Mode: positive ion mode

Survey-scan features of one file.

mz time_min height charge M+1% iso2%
555.560 17.54 2.1e1 - - -
525.525 17.54 1.9e1 - - -
645.497 17.54 1.6e1 - - -
692.691 17.54 1.2e1 - - -
606.596 17.55 6.0e1 - - -
445.318 17.55 3.7e1 - - -
524.516 17.55 3.0e1 - - -
563.538 17.55 2.1e1 - - -
689.168 17.55 1.5e1 - - -
552.539 17.56 6.0e1 - - -
339.350 17.56 3.5e1 - - -
677.476 17.56 2.4e1 - - -
621.411 17.56 1.8e1 - - -
102.092 17.56 1.5e1 - - -
484.483 17.56 1.3e1 - - -
648.624 17.56 4.2e1 - - -
618.591 17.56 3.9e1 - - -
646.626 17.56 3.7e1 - - -
652.663 17.56 2.3e1 - - -
617.586 17.56 2.2e1 - - -
415.292 17.56 1.9e1 - - -
597.505 17.56 1.7e1 - - -
663.665 17.56 1.7e1 - - -
632.609 17.57 4.5e1 - - -
102.128 17.57 3.4e1 - - -
623.630 17.57 2.9e1 - - -
522.494 17.58 3.2e1 - - -
273.164 17.58 2.8e1 - - -
232.021 17.58 1.7e1 - - -
535.491 17.58 1.6e1 - - -
651.651 17.58 1.5e1 - - -
443.320 17.59 4.8e1 - - -
313.237 17.59 3.3e1 - - -
489.342 17.59 3.1e1 - - -
661.657 17.59 2.3e1 - - -
674.665 17.59 2.1e1 - - -
533.356 17.59 2.0e1 - - -
687.444 17.59 1.6e1 - - -
603.566 17.60 2.3e1 - - -
147.990 17.60 1.8e1 - - -
473.345 17.60 1.7e1 - - -
358.264 17.60 1.3e1 - - -
105.953 17.61 7.2e1 - - -
691.515 17.61 3.0e1 - - -
628.563 17.61 2.3e1 - - -
565.547 17.61 2.0e1 - - -
413.266 17.61 3.0e1 - - -
129.989 17.62 3.8e1 - - -
630.605 17.62 3.5e1 - - -
429.328 17.62 3.2e1 - - -
190.991 17.62 2.4e1 - - -
498.903 17.62 1.3e1 - - -
596.605 17.63 4.3e1 - - -
645.624 17.63 2.5e1 - - -
362.928 17.63 2.1e1 - - -
469.927 17.63 2.1e1 - - -
401.933 17.63 1.8e1 - - -
961.602 17.63 1.8e1 - - -
135.000 17.63 1.4e1 - - -
105.956 17.64 6.8e1 - - -
672.636 17.64 2.3e1 - - -
678.679 17.64 2.1e1 - - -
695.507 17.64 1.8e1 - - -
566.880 17.64 1.3e1 - - -
226.955 17.65 7.2e1 - - -
158.965 17.65 4.3e1 - - -
582.594 17.65 3.7e1 - - -
524.508 17.65 3.5e1 - - -
522.507 17.65 3.3e1 - - -
782.195 17.65 3.2e1 - - -
548.518 17.65 3.1e1 - - -
621.616 17.65 2.6e1 - - -
614.564 17.65 2.4e1 - - -
505.438 17.65 1.8e1 - - -
484.386 17.65 1.3e1 - - -
604.579 17.66 5.2e1 - - -
670.623 17.66 2.1e1 - - -
521.483 17.66 1.7e1 - - -
592.576 17.67 4.7e1 - - -
576.547 17.67 4.5e1 - - -
751.523 17.67 1.7e1 - - -
636.639 17.67 4.6e1 - - -
553.550 17.67 3.1e1 - - -
445.310 17.67 3.1e1 - - -
554.566 17.67 3.1e1 - - -
526.530 17.67 3.0e1 - - -
708.506 17.67 2.9e1 - - -
635.625 17.67 2.4e1 - - -
959.583 17.67 1.8e1 - - -
612.620 17.67 1.6e1 - - -
518.446 17.67 1.4e1 - - -
492.448 17.67 1.3e1 - - -
678.687 17.68 2.7e1 - - -
605.582 17.68 2.7e1 - - -
506.450 17.68 2.2e1 - - -
197.980 17.68 1.6e1 - - -
717.535 17.68 1.4e1 - - -
648.642 17.69 4.2e1 - - -
560.523 17.69 2.6e1 - - -
701.406 17.69 1.7e1 - - -
533.370 17.69 1.4e1 - - -
232.017 17.69 1.2e1 - - -
620.612 17.70 5.4e1 - - -
550.533 17.70 5.3e1 - - -
622.615 17.70 5.1e1 - - -
582.589 17.70 4.0e1 - - -
593.573 17.70 2.8e1 - - -
510.505 17.70 2.1e1 - - -
173.081 17.70 1.3e1 - - -
673.654 17.70 1.3e1 - - -
566.564 17.71 5.7e1 - - -
586.537 17.71 3.1e1 - - -
551.525 17.71 2.9e1 - - -
570.588 17.71 1.9e1 - - -
637.637 17.71 1.9e1 - - -
525.511 17.71 1.7e1 - - -
509.477 17.71 1.2e1 - - -
407.330 17.71 1.2e1 - - -
522.496 17.72 2.8e1 - - -
642.593 17.72 2.6e1 - - -
664.679 17.72 2.3e1 - - -
366.319 17.72 2.3e1 - - -
747.542 17.72 1.9e1 - - -
634.628 17.72 5.4e1 - - -
608.615 17.72 4.9e1 - - -
636.642 17.72 4.5e1 - - -
486.492 17.72 1.2e1 - - -
662.657 17.73 3.6e1 - - -
546.506 17.73 2.9e1 - - -
498.501 17.73 2.2e1 - - -
597.608 17.73 2.2e1 - - -
649.645 17.73 2.0e1 - - -
658.509 17.73 1.6e1 - - -
592.583 17.74 5.2e1 - - -
590.564 17.74 4.9e1 - - -
568.580 17.74 4.3e1 - - -
610.616 17.74 3.6e1 - - -
339.347 17.74 3.3e1 - - -
595.601 17.74 3.3e1 - - -
560.506 17.74 3.1e1 - - -
644.598 17.74 3.1e1 - - -
526.516 17.74 3.0e1 - - -
691.499 17.74 1.9e1 - - -
511.509 17.74 1.3e1 - - -
660.647 17.75 4.1e1 - - -
646.634 17.75 3.9e1 - - -
602.561 17.75 3.4e1 - - -
638.662 17.75 2.6e1 - - -
494.468 17.75 2.2e1 - - -
540.430 17.75 1.6e1 - - -
650.649 17.76 4.2e1 - - -
357.267 17.76 3.6e1 - - -
526.530 17.76 3.2e1 - - -
145.983 17.76 3.0e1 - - -
609.602 17.76 2.9e1 - - -
709.517 17.76 1.9e1 - - -
493.449 17.76 1.9e1 - - -
555.578 17.76 1.8e1 - - -
538.533 17.77 4.4e1 - - -
632.598 17.77 3.9e1 - - -
217.106 17.77 3.3e1 - - -
512.505 17.77 2.9e1 - - -
521.473 17.77 1.9e1 - - -
702.532 17.77 1.6e1 - - -
927.257 17.77 1.4e1 - - -
313.234 17.78 3.3e1 - - -
567.569 17.78 3.2e1 - - -
607.607 17.78 2.8e1 - - -
510.498 17.78 2.6e1 - - -
662.668 17.81 3.2e1 - - -
102.508 17.82 6.8e1 - - -
163.993 17.82 5.4e1 - - -
431.815 17.82 3.2e1 - - -
762.566 17.82 2.5e1 - - -
475.733 17.83 3.4e1 - - -
449.266 17.83 3.2e1 - - -
516.737 17.83 3.2e1 - - -
358.813 17.83 6.8e1 - - -
254.914 17.84 6.9e1 - - -
130.008 17.84 2.4e1 - - -
124.959 17.85 3.2e1 - - -
108.965 17.85 2.8e1 - - -
129.956 17.86 3.0e1 - - -
239.895 17.87 6.0e1 - - -
254.918 17.88 7.5e1 - - -
253.914 17.88 5.5e1 - - -
354.834 17.88 4.0e1 - - -
240.886 17.88 2.1e1 - - -
397.741 17.88 1.4e1 - - -
139.469 17.88 1.3e1 - - -
174.957 17.89 6.0e1 - - -
389.802 17.89 1.6e1 - - -
592.650 17.89 1.2e1 - - -
133.928 17.89 5.0e1 - - -
295.854 17.89 2.1e1 - - -
329.811 17.89 1.6e1 - - -
201.977 17.90 4.9e1 - - -
358.821 17.90 3.5e1 - - -
393.787 17.90 1.4e1 - - -
112.959 17.91 5.1e1 - - -
492.737 17.91 1.2e1 - - -
163.993 17.92 3.4e1 - - -
137.988 17.92 3.3e1 - - -
117.936 17.92 2.8e1 - - -
270.889 17.93 4.3e1 - - -
262.861 17.93 3.2e1 - - -
276.890 17.93 2.0e1 - - -
398.754 17.93 1.6e1 - - -
144.982 17.94 2.8e1 - - -
299.905 17.94 4.9e1 - - -
187.960 17.94 1.5e1 - - -
184.983 17.95 3.9e1 - - -
512.829 17.95 3.4e1 - - -
404.811 17.95 1.8e1 - - -
525.722 17.95 1.7e1 - - -
143.038 17.95 1.2e1 - - -
156.969 17.96 5.9e1 - - -
300.905 17.96 4.2e1 - - -
301.886 17.96 2.2e1 - - -
138.967 17.96 1.3e1 - - -
148.472 17.96 1.2e1 - - -
425.781 17.96 1.2e1 - - -
171.994 17.97 6.6e1 - - -
275.893 17.97 5.6e1 - - -
145.934 17.97 4.5e1 - - -
127.965 17.97 2.5e1 - - -
136.462 17.97 1.6e1 - - -
112.962 17.98 5.4e1 - - -
115.967 17.98 3.6e1 - - -
277.867 17.98 1.4e1 - - -
147.970 17.99 6.9e1 - - -
256.889 17.99 3.6e1 - - -
144.985 17.99 3.4e1 - - -
117.942 17.99 3.0e1 - - -
276.897 17.99 2.8e1 - - -
109.020 17.99 1.9e1 - - -
169.980 18.00 7.3e1 - - -
110.521 18.00 3.5e1 - - -
171.996 18.00 7.2e1 - - -
273.898 18.00 1.5e1 - - -
285.894 18.01 2.9e1 - - -
363.791 18.02 7.3e1 - - -
275.890 18.02 6.1e1 - - -
127.458 18.02 1.5e1 - - -
247.941 18.02 1.5e1 - - -
259.890 18.03 5.3e1 - - -
125.469 18.03 1.3e1 - - -
112.958 18.04 4.7e1 - - -
361.786 18.04 1.5e1 - - -
151.950 18.04 1.2e1 - - -
114.969 18.05 6.7e1 - - -
262.862 18.05 3.9e1 - - -
242.892 18.05 1.7e1 - - -
453.778 18.05 5.3e1 - - -
140.960 18.05 3.2e1 - - -
256.892 18.05 3.2e1 - - -
131.972 18.05 2.8e1 - - -
180.992 18.05 1.5e1 - - -
136.462 18.05 1.3e1 - - -
138.997 18.06 2.0e1 - - -
305.893 18.06 1.6e1 - - -
480.721 18.07 3.6e1 - - -
117.936 18.07 2.5e1 - - -
158.003 18.07 2.1e1 - - -
153.002 18.07 1.6e1 - - -
103.962 18.07 1.4e1 - - -
421.795 18.07 1.3e1 - - -
285.896 18.08 1.8e1 - - -
217.863 18.08 1.6e1 - - -
115.967 18.09 4.6e1 - - -
270.883 18.09 1.5e1 - - -
149.952 18.10 2.1e1 - - -
481.721 18.10 1.4e1 - - -
509.723 18.11 2.6e1 - - -
512.819 18.11 2.4e1 - - -
247.870 18.11 2.3e1 - - -
276.896 18.12 3.3e1 - - -
260.876 18.12 2.9e1 - - -
254.865 18.15 1.5e1 - - -
248.859 18.15 1.3e1 - - -
256.884 18.16 2.5e1 - - -
126.960 18.16 1.9e1 - - -
218.869 18.17 1.5e1 - - -
409.800 18.17 1.3e1 - - -
143.964 18.18 3.5e1 - - -
129.958 18.18 1.2e1 - - -
241.886 18.20 3.9e1 - - -
304.895 18.20 3.7e1 - - -
141.001 18.20 2.0e1 - - -
597.649 18.20 1.2e1 - - -
115.970 18.21 4.4e1 - - -
142.963 18.21 6.8e1 - - -
244.872 18.21 3.1e1 - - -
139.963 18.22 6.2e1 - - -
186.959 18.23 6.5e1 - - -
114.967 18.23 5.6e1 - - -
112.962 18.23 2.8e1 - - -
264.870 18.23 1.4e1 - - -
263.871 18.24 5.2e1 - - -
111.021 18.24 3.6e1 - - -
131.974 18.24 1.6e1 - - -
159.969 18.25 5.7e1 - - -
287.894 18.27 6.8e1 - - -
276.896 18.27 2.3e1 - - -
512.821 18.27 1.3e1 - - -
111.969 18.29 5.4e1 - - -
117.936 18.29 2.5e1 - - -
156.967 18.30 2.0e1 - - -
154.987 18.32 5.0e1 - - -
263.871 18.32 3.7e1 - - -
304.882 18.32 1.6e1 - - -
241.890 18.35 2.4e1 - - -
182.982 18.38 6.2e1 - - -
183.977 18.38 1.5e1 - - -
107.956 18.38 1.2e1 - - -
139.967 18.39 7.0e1 - - -
244.872 18.39 1.7e1 - - -
156.964 18.39 1.2e1 - - -
453.786 18.40 1.4e1 - - -
287.894 18.41 2.1e1 - - -
193.929 18.42 1.5e1 - - -
241.887 18.43 3.2e1 - - -
246.864 18.43 6.7e1 - - -
408.797 18.43 2.7e1 - - -
100.934 18.43 1.5e1 - - -
258.885 18.45 7.1e1 - - -
262.862 18.45 1.6e1 - - -
114.968 18.46 3.2e1 - - -
131.965 18.46 1.4e1 - - -
107.948 18.46 1.3e1 - - -
145.930 18.48 3.9e1 - - -
139.963 18.49 4.0e1 - - -
142.964 18.50 4.9e1 - - -
159.972 18.50 4.0e1 - - -
145.934 18.51 4.8e1 - - -
263.869 18.52 2.5e1 - - -
276.900 18.52 1.2e1 - - -
131.969 18.54 1.3e1 - - -
128.952 18.54 5.8e1 - - -
159.966 18.58 3.3e1 - - -
241.886 18.59 2.4e1 - - -
117.937 18.60 3.7e1 - - -
408.783 18.60 3.5e1 - - -
159.971 18.61 2.7e1 - - -
408.794 18.61 2.6e1 - - -
246.868 18.63 4.4e1 - - -
117.936 18.65 4.4e1 - - -
246.864 18.65 3.9e1 - - -
112.963 18.65 1.4e1 - - -
111.969 18.65 1.5e1 - - -
107.952 18.67 1.9e1 - - -
100.932 18.67 1.6e1 - - -
143.962 18.70 5.0e1 - - -
146.938 18.70 2.7e1 - - -
145.932 18.71 4.6e1 - - -
115.971 18.71 1.4e1 - - -
241.886 18.73 2.1e1 - - -
139.965 18.74 3.3e1 - - -
163.943 18.74 1.3e1 - - -
217.859 18.74 1.3e1 - - -
142.963 18.76 3.1e1 - - -
241.892 18.80 1.5e1 - - -
100.933 18.81 2.3e1 - - -
114.968 18.82 2.3e1 - - -
142.960 18.84 2.7e1 - - -
235.878 18.84 1.3e1 - - -
130.968 18.87 5.1e1 - - -
263.863 18.92 1.8e1 - - -
163.945 18.95 1.7e1 - - -
186.958 18.96 3.3e1 - - -
114.972 18.96 1.6e1 - - -
241.892 18.96 1.4e1 - - -
258.887 18.98 2.8e1 - - -
145.932 19.04 4.2e1 - - -
241.889 19.07 2.1e1 - - -
143.960 19.08 4.5e1 - - -
100.937 19.09 2.0e1 - - -
135.947 19.10 4.7e1 - - -
159.968 19.10 1.8e1 - - -
163.941 19.14 2.5e1 - - -
107.952 19.18 2.9e1 1 14 -
145.927 19.19 4.2e1 - - -
139.963 19.20 1.9e1 - - -
145.937 19.22 4.8e1 - - -
258.888 19.24 2.5e1 - - -
146.939 19.26 2.8e1 - - -
186.959 19.29 3.0e1 - - -
100.931 19.29 2.1e1 - - -
143.962 19.30 3.7e1 - - -
263.870 19.30 1.7e1 - - -
100.936 19.30 1.6e1 - - -
142.969 19.36 2.0e1 - - -
100.931 19.37 1.2e1 - - -
100.936 19.43 1.5e1 - - -
